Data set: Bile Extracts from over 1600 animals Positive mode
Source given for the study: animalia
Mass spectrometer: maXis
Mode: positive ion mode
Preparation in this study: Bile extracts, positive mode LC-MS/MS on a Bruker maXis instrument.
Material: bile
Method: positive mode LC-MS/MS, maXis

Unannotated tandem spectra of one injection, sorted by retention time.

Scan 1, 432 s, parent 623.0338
248.9813   4
289.9422   9
290.0083   4
329.9607   5
331.9549   9
349.2064   5
351.9580   8
353.9592   6
393.9653   20
395.9581   4
413.9770   16
414.9626   5
415.9712   15
455.9875   18
457.9829   9
475.9952   18
477.9878   32
540.0078   94
541.0005   9
558.0186   30
621.0377   8
623.0311   100

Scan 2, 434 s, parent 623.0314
287.9498   5
289.9467   7
309.9532   6
331.9491   14
343.1932   33
344.1963   6
351.9602   13
361.2024   11
393.9688   25
395.9612   6
413.9760   18
415.9777   19
455.9870   21
475.9941   22
477.9912   36
478.9870   5
539.9182   9
540.0071   100
541.0061   14
558.0156   40
621.0490   11
623.0336   95

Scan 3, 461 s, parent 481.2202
135.0451   5
149.0229   68
150.0262   13
159.0807   68
160.0864   7
161.0211   10
175.0398   11
175.0690   4
185.0648   7
203.0688   100
204.0764   10

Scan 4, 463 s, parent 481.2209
149.0237   73
150.0289   6
159.0794   34
160.0868   6
161.0295   7
175.0400   6
185.0594   15
186.0668   5
203.0710   100
204.0767   15

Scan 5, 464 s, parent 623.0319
269.9356   6
287.9434   7
289.9501   6
290.9263   7
291.9412   6
331.9559   13
333.9453   8
351.9625   9
353.9562   6
393.9702   24
413.9738   21
415.9678   14
455.9839   22
457.9823   11
475.9890   19
477.9177   5
477.9850   33
540.0064   100
541.0138   10
558.0175   37
560.0139   5
623.0312   82

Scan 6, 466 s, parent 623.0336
125.9881   5
245.9375   6
274.9387   5
289.9399   10
329.9503   5
331.9547   15
351.9538   9
373.9666   7
391.9684   5
393.9657   23
395.9680   5
413.9739   20
415.9727   13
455.9846   20
457.9845   5
475.9947   26
477.9867   37
478.9911   7
540.0042   100
541.0079   11
558.0199   37
623.0290   80

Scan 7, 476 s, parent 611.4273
126.0579   1
135.0074   1
138.0513   1
144.0623   3
184.0710   1
200.9538   6
201.0755   6
203.0702   2
204.0935   3
227.0274   1
241.1620   1
264.2686   12
265.2679   3
270.9814   2
282.2722   4
301.1392   2
333.2463   1
340.2708   1
534.9730   1
609.3696   3
609.5487   1
611.4293   100

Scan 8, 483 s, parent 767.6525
149.0231   11
184.0690   6
367.3157   100
368.3192   25
489.0863   5
491.0825   5
575.2556   5
765.2197   17

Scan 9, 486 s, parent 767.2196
146.9840   7
149.0229   44
184.0752   18
203.0719   38
245.0103   12
247.0145   10
277.1432   7
299.1223   9
351.0875   14
353.1703   9
373.1933   13
447.1361   15
489.0847   12
490.0918   6
491.0756   7
521.2158   35
522.2180   14
575.2597   87
576.2631   27
577.2753   9
765.2222   100
767.2201   96

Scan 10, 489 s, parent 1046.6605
101.0718   2
134.9937   2
184.0736   3
226.9480   2
315.0042   2
386.8673   2
402.9899   2
421.2372   2
600.4979   2
669.4468   2
673.4128   2
756.5505   2
884.6372   4
1042.9602   3
1043.0781   2
1044.0154   3
1044.3105   2
1045.0204   3
1045.0880   2
1046.6664   100

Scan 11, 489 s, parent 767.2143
146.9822   14
149.0235   86
175.0693   12
184.0742   75
201.0525   20
203.0689   45
219.0668   14
245.0165   13
277.1437   22
299.1297   12
373.1867   13
447.1269   11
489.0677   18
491.0940   21
521.1750   13
521.2245   33
543.1296   12
575.2612   65
576.2646   28
765.1005   14
765.2206   100
767.2241   80

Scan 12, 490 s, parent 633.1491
146.9845   2
167.0612   1
172.1347   1
223.0684   1
224.0592   1
225.0655   1
226.0491   1
286.0085   1
287.0144   2
299.0228   1
299.0665   2
300.0576   2
301.0492   1
355.0661   1
356.0668   1
357.0677   3
358.0611   2
361.0226   2
371.0992   1
375.0722   1
631.3876   1
633.1502   100

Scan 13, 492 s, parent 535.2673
135.0062   3
163.1108   2
264.2651   14
265.2707   2
282.2879   5
418.9727   2
433.1951   3
447.2118   2
448.2272   2
461.1956   2
462.2384   8
463.2394   4
507.1996   3
507.2328   3
507.2831   8
508.2449   3
508.2748   3
520.2277   2
532.4060   3
533.3225   3
533.3572   3
535.2703   100

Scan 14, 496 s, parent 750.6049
184.0732   17
301.1382   18
413.2647   100
414.2677   29

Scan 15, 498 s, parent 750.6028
184.0732   59
216.9169   6
301.1418   16
302.1449   6
413.2660   100
414.2671   28
415.2641   5
415.3054   5

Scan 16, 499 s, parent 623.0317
125.9899   6
287.9438   6
289.9406   12
331.9557   13
351.9644   10
373.9631   6
393.9723   27
395.9631   5
413.9730   13
415.9780   9
455.9868   20
457.9736   7
475.9274   5
475.9929   18
477.9845   38
478.9642   5
494.0021   6
539.9169   8
540.0029   94
541.0080   12
558.0183   40
623.0332   100

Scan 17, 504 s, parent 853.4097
146.9854   1
149.0195   2
184.0684   3
203.0666   2
257.0752   1
257.1150   3
275.1339   1
301.1402   2
310.9134   1
521.2063   1
575.2431   1
631.3287   4
632.3340   2
633.3314   4
634.3411   2
649.3395   2
723.2793   2
797.2625   1
797.3444   3
798.3504   2
851.3846   2
853.4133   100

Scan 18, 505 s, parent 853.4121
146.9812   2
149.0277   1
184.0719   3
226.9543   1
257.1099   1
301.1357   1
373.1977   2
378.9174   1
446.9037   1
447.1361   2
521.2091   4
522.2222   1
631.3237   3
632.3239   2
633.3458   2
634.3439   1
723.2773   2
797.3495   6
798.3406   1
798.3745   2
851.3741   1
853.4157   100

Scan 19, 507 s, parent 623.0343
125.9919   10
204.9761   9
269.9374   10
290.0145   9
331.9489   17
332.9348   8
352.9570   9
391.9798   8
393.9658   27
413.9742   21
415.9696   13
416.9608   8
455.9853   29
457.9588   9
457.9850   11
475.9863   24
477.9836   48
540.0013   100
541.0087   18
558.0139   42
621.4197   9
623.0312   86

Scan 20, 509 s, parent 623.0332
289.9453   10
291.9313   9
292.9273   8
329.9703   7
331.9540   13
351.9622   13
353.9525   7
373.9658   10
393.9710   29
394.9647   7
413.9807   10
415.9765   17
455.9896   16
457.9860   10
475.9956   16
477.9912   36
539.9116   8
540.0073   100
541.0197   14
558.0125   28
621.4779   7
623.0324   76

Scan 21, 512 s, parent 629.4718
137.0939   4
144.0660   8
146.9712   4
158.9686   3
204.0880   3
209.1124   5
218.9204   6
242.8393   4
247.0519   3
252.2775   4
261.1497   5
264.2574   4
331.2217   5
337.2408   4
349.1646   6
349.2341   77
350.2348   26
351.2328   4
425.3964   5
627.4302   10
627.4653   12
629.4769   100

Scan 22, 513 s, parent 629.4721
167.0844   3
189.1640   3
200.9551   7
209.1113   6
216.9276   4
226.1637   5
226.9586   5
245.1131   3
261.1003   4
264.2722   4
319.2266   5
321.2133   5
333.2357   4
342.8425   4
347.2362   3
349.2311   72
350.1634   3
350.2370   8
560.2786   4
627.3390   4
627.4662   12
629.4703   100

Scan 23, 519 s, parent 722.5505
125.0098   2
135.0075   2
174.9509   2
184.0723   19
200.9575   5
203.0590   1
216.9255   2
226.9435   2
244.9701   2
245.0612   2
283.2876   2
284.2570   2
293.1923   2
310.9279   2
349.2257   2
381.2380   2
441.2798   2
542.4931   3
653.4801   2
719.5059   3
720.4478   2
722.5534   100

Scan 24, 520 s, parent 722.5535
158.9594   1
184.0730   13
200.9480   2
203.0462   2
216.9088   2
226.9508   2
231.1411   2
244.9802   2
270.9744   2
298.2765   2
302.1374   2
315.0077   1
347.0212   1
441.2982   3
521.5226   1
539.5236   5
542.4827   1
561.5425   2
653.4620   2
719.4785   2
720.4511   2
722.5513   100

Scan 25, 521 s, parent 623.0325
216.9200   6
226.9488   9
247.9317   14
248.9734   6
266.9227   7
274.9315   7
317.2056   7
331.9603   8
351.9636   10
352.9585   9
393.9714   21
413.9774   12
415.9715   15
455.9902   16
457.9816   8
475.9893   29
477.9887   42
479.0045   7
540.0032   100
541.0132   17
558.0178   28
623.0345   73

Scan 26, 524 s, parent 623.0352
158.9646   8
248.9855   10
289.9305   7
290.9280   7
291.9324   8
329.9579   11
331.9606   15
353.9411   7
393.9655   24
395.9684   8
413.9795   28
415.9701   11
455.9836   17
457.9851   7
475.9983   25
477.9915   50
478.9739   7
540.0040   100
541.0090   18
558.0175   35
621.4559   8
623.0321   86

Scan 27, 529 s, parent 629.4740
200.9531   3
209.1120   3
223.1306   4
226.9566   3
235.1315   7
331.2155   6
332.2260   3
349.2306   61
350.2350   12
351.2450   3
373.2429   3
627.4693   5
629.4703   100

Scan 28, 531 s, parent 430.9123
135.0707   6
158.9644   100
159.9654   8
163.1108   15
165.0901   60
166.0949   10
177.0917   18
177.1197   6
178.0956   11
180.1009   8
180.9251   7
184.8883   6
191.0976   13
201.1237   6
205.1229   20
219.1445   7
220.1301   7
226.9540   70
233.1361   7
234.1478   6
429.2449   8
429.3270   65

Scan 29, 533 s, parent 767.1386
102.1135   6
135.0049   9
158.9627   10
184.0720   18
190.9230   6
200.9515   15
216.9235   14
226.9494   39
265.2491   6
307.2582   7
336.9079   8
349.2291   7
429.3391   14
430.9163   7
629.4583   12
631.4673   14
631.5112   10
632.4764   7
764.5834   8
765.2740   6
765.5046   8
767.1440   100

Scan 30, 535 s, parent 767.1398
135.0048   27
158.9657   25
163.1133   24
184.0760   85
200.9418   31
200.9598   44
216.9271   24
226.9528   100
300.0480   24
349.2066   36
396.2755   28
417.0362   33
429.3246   45
448.3611   30
532.4798   37
629.4578   29
631.4856   100
632.4896   34
765.1519   80
765.2574   46
765.5175   26

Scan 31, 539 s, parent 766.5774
135.0030   3
140.0606   2
158.9667   3
163.9996   2
181.0714   2
184.0655   6
184.8884   2
190.9708   2
200.9539   2
209.1150   4
226.9490   8
244.9869   2
251.1635   2
299.0677   2
349.2373   5
484.3235   4
533.4863   2
629.4730   2
631.4918   20
632.4890   11
764.1930   3
766.5798   100

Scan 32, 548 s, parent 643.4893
134.9991   4
158.9691   4
200.9508   8
216.9180   4
226.9580   4
262.2562   9
264.2652   5
283.2544   3
331.1902   3
347.2166   8
349.2324   48
350.2387   10
351.2470   61
352.2501   11
363.2492   8
455.3539   3
576.3834   4
576.5032   12
585.4713   6
585.5102   4
641.4747   23
643.4878   100

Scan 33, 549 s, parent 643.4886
95.0933   3
200.9513   5
226.9478   5
262.2592   4
263.1607   3
264.2684   16
331.2215   3
333.2320   5
347.2168   3
349.2367   37
350.2365   10
351.2424   24
352.1896   3
352.2513   4
363.2435   16
364.2558   3
576.5104   8
584.4864   5
640.4679   4
641.4177   5
641.4819   7
643.4877   100

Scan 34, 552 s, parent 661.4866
209.1130   45
221.1157   40
222.1181   7
235.1304   29
237.1429   6
261.1451   14
263.1238   26
264.2682   14
265.1363   13
277.1371   15
331.2173   7
333.2385   22
335.2567   6
349.2277   22
350.2411   9
351.2411   18
369.2357   10
377.2544   7
379.2479   7
658.4940   20
659.5121   100
661.4843   64

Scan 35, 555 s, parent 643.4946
209.1104   6
236.2326   4
252.2699   10
264.2677   100
265.2648   23
266.2711   4
282.2768   17
283.2671   4
331.2271   4
349.2372   14
363.2513   29
626.5847   7
640.5390   5
641.4794   6
643.4954   78

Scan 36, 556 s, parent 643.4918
171.1035   3
209.1070   5
260.2361   5
264.2661   54
265.2676   12
282.2755   10
319.2280   5
331.1989   4
331.2315   4
333.2502   4
347.2025   3
349.2083   7
349.2370   10
350.2290   4
351.2385   6
363.2523   43
364.1730   4
364.2549   16
640.5042   6
641.4590   4
641.5165   6
643.4926   100

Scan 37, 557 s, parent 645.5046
109.0932   4
164.9153   4
249.1520   5
260.2357   15
262.2454   5
264.2658   31
265.2531   8
265.2737   11
277.1335   3
282.2708   11
331.2191   7
345.2442   7
347.2026   6
348.2186   4
349.2265   26
350.2528   5
351.2504   6
363.2071   16
363.2481   80
364.2541   19
643.4974   80
645.5056   100

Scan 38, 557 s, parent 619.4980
260.2383   57
289.9409   17
331.2650   14
331.9512   23
349.2310   21
353.9638   19
363.2431   43
373.9663   16
393.9448   14
393.9785   31
413.9802   19
415.9053   18
415.9589   14
415.9833   22
455.9673   24
475.9699   15
477.9911   29
539.9979   100
557.9612   15
558.0167   40
602.5209   20
617.5107   65

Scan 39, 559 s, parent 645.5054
142.9374   3
164.9205   8
209.1087   3
232.9123   5
235.1317   3
249.1482   3
260.2397   12
264.2603   3
317.2151   6
331.2271   6
333.2378   4
347.2206   6
349.2312   21
350.2369   6
363.2468   54
364.2039   5
364.2241   4
364.2573   8
642.4996   4
643.3940   6
643.4913   53
645.5074   100

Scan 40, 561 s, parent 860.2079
856.2021   46
857.2033   100
858.2087   88
860.2050   16

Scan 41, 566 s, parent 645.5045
164.9249   8
232.9032   3
252.2622   2
263.1564   3
264.2698   5
265.2856   2
347.2161   3
349.2349   35
350.1540   2
350.1875   3
350.2391   7
351.1081   2
351.2500   17
352.2635   4
363.2449   5
387.2384   2
560.5068   5
561.5004   3
608.4202   3
643.4948   14
643.5159   15
645.5037   100

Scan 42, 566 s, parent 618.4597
125.9953   4
204.9770   5
209.1227   5
263.1587   9
321.2346   15
322.2413   7
333.2428   11
334.2417   6
335.2535   7
349.9685   6
363.2516   25
455.9797   6
475.9911   6
477.9792   6
540.0052   16
558.0157   10
560.4977   100
561.5040   31
562.5027   6
615.4944   33
616.3953   5
616.4982   24

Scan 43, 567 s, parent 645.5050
164.9211   9
232.9058   2
252.2660   4
263.1604   4
264.2671   36
265.2741   4
282.2790   5
333.2270   2
349.2332   31
350.2458   8
351.2483   12
352.2499   2
363.2481   18
364.2031   3
364.2431   2
560.5113   2
586.5156   3
587.5169   2
643.4077   3
643.4904   12
643.5250   9
645.5049   100

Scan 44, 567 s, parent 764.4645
158.9319   10
158.9637   100
184.0730   13
185.0794   4
226.9496   67
560.4087   9
560.4959   39
561.4991   24
562.5012   6

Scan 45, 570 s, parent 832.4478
158.9639   39
226.9516   100
294.9438   5
560.4564   6
560.5012   20
561.5153   7

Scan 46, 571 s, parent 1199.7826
430.9130   2
563.2403   3
726.5568   2
794.6129   4
1197.6841   2
1197.7762   4
1198.0479   2
1199.7799   100

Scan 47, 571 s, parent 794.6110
146.9524   4
158.9626   5
184.0714   11
211.0846   6
216.9251   5
226.9507   6
252.9787   4
264.2534   4
326.2774   3
361.1366   4
560.5082   12
561.5050   4
615.5023   5
657.5107   9
659.5098   3
666.4598   4
667.4852   4
725.5172   4
727.5191   4
794.6157   100

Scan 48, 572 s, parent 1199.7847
226.9468   11
226.9606   13
245.8093   4
294.9434   9
362.9218   11
420.8873   6
430.9045   6
462.9497   5
472.2340   5
472.8887   6
498.8958   7
560.5205   5
563.1921   5
686.5757   5
725.5114   5
725.5452   6
794.6210   5
1197.7645   9
1199.7767   100

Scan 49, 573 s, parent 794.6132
135.0119   5
158.9622   17
216.9198   11
217.9218   7
226.9469   13
236.0195   5
252.9075   5
352.8478   5
386.8409   5
500.3409   5
542.4815   5
560.4584   7
560.4978   10
613.4193   5
657.5055   8
658.5157   6
659.5026   7
666.4653   5
667.4727   6
747.9057   5
791.1781   9
794.6216   100

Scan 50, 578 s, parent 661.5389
135.0059   5
158.9617   5
209.1187   4
221.1155   4
252.8793   7
253.2751   8
264.2597   7
278.2821   6
279.2864   8
296.2690   5
318.2110   5
321.2393   14
341.3056   5
377.2651   9
527.3953   4
574.5118   4
591.4959   4
658.4901   7
658.5682   7
659.4064   6
659.5239   35
661.5406   100

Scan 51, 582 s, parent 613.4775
135.0014   33
136.0098   5
176.0686   6
200.9597   6
208.8964   5
216.9194   18
226.9496   10
238.2338   5
270.9795   15
283.2502   6
331.1062   7
331.2208   100
332.2232   19
333.2367   13
335.2515   5
355.2031   10
553.4670   8
575.5000   5
610.4520   6
611.4299   9
611.4653   13
613.4852   69

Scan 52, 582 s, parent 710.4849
134.9988   4
158.9696   5
200.9532   6
216.9270   6
226.9576   12
234.9117   4
303.1806   4
574.3358   4
574.4189   8
574.5112   100
575.5195   26
576.5107   11
639.4802   5
645.5149   5
708.5849   5

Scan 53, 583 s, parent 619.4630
200.9506   16
216.9237   13
226.9481   18
254.1418   19
289.9377   12
315.2241   47
327.2182   15
331.9544   17
335.2104   17
335.2441   18
393.9618   16
393.9912   14
413.9443   15
413.9681   21
455.9889   17
475.9887   21
477.9774   21
540.0076   69
558.0267   20
560.5010   15
616.5376   12
617.5024   100

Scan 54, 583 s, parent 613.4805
105.0682   4
135.0012   13
158.9631   5
209.1137   4
216.9218   13
226.9445   9
270.9860   4
331.2242   100
332.2229   19
333.2372   13
613.4739   79

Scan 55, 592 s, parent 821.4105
685.2760   4
685.4332   100
686.3048   5
686.4354   45
687.4481   12

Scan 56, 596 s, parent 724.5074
588.5311   23
589.5325   9
685.4340   100
686.4378   30
687.4399   5

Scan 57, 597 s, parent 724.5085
588.5305   37
589.5338   15
685.4348   100
686.4383   34
687.4464   6

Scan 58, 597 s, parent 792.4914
158.9633   100
159.9694   5
226.9511   67
588.5170   27
589.5325   17

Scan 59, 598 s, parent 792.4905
135.0040   4
158.9632   100
226.9512   58
270.9644   5
294.9398   4
542.4976   5
588.4160   5
588.4821   15
588.5345   36
589.4793   13
589.5221   18
789.6525   5

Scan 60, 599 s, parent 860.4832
158.9642   39
198.1256   9
226.9033   6
226.9509   100
227.9583   5
294.9395   7
588.5355   16
589.5310   10

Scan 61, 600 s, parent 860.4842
158.9620   27
198.1324   6
226.9500   100
588.5349   10
589.5345   10

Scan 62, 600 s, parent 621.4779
158.9702   32
216.9214   21
226.9449   28
253.0378   13
253.1045   100
254.0978   18
255.1185   37
264.2611   29
265.2699   23
269.9520   17
289.9439   16
317.2492   31
327.2244   39
329.9466   14
393.9724   22
413.9839   16
415.9734   27
477.9840   33
540.0041   68
541.0231   18
558.0170   39
619.5121   27

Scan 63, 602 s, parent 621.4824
137.0931   22
158.9642   40
216.9227   51
226.9280   21
226.9528   50
253.1022   100
255.1140   23
264.2608   40
274.9301   20
321.1443   23
327.2228   33
341.2486   26
393.9496   28
455.9765   38
475.9997   33
477.9835   72
539.9402   34
540.0029   80
540.9888   22
558.0135   22
619.5260   25
621.4760   41
